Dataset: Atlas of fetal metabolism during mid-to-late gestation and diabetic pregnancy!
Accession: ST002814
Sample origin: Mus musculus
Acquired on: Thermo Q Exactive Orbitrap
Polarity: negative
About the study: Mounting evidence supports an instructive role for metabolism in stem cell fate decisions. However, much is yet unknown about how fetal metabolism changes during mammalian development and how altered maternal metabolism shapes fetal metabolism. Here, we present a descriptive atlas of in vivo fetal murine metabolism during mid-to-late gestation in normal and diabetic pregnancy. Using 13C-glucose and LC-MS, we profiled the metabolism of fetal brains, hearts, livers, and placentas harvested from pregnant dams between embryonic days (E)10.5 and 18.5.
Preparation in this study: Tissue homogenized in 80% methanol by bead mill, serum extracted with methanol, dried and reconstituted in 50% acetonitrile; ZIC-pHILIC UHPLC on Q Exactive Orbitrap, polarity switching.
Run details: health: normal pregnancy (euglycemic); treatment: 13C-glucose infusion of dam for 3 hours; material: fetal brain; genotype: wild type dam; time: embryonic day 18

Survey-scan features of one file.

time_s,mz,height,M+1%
30,184.968,1.7e4,-
37,182.946,2.3e4,-
37,167.052,2.2e4,-
43,182.998,2.9e4,-
43,166.065,1.7e4,-
53,182.935,1.1e5,-
53,166.029,3.3e4,-
53,166.111,2.7e4,-
60,182.956,8.7e4,-
60,166.031,2.9e4,-
67,182.895,6.1e4,-
67,184.891,2.3e4,-
67,343.063,1.8e4,-
67,169.122,9.3e3,-
74,172.957,1.6e5,-
74,166.078,2.5e4,-
78,94.992,1.3e4,-
78,94.955,1.1e4,-
81,569.263,1.3e5,-
84,182.991,1.3e5,-
84,865.501,6.1e4,-
87,810.528,1.3e5,-
87,367.357,1.2e5,-
87,882.527,1.2e5,-
87,832.511,1.2e5,-
87,857.516,9.4e4,73
87,772.528,7.8e4,-
87,894.583,6.7e4,-
87,806.497,6.1e4,-
87,774.542,5.7e4,-
90,840.537,1.7e5,68
90,637.305,1.5e5,-
90,283.137,1.5e5,-
90,88.061,1.4e5,-
90,892.570,1.4e5,36
90,485.554,1.3e5,-
90,469.248,1.3e5,-
90,121.321,1.2e5,-
90,311.295,1.2e5,-
90,788.519,1.2e5,-
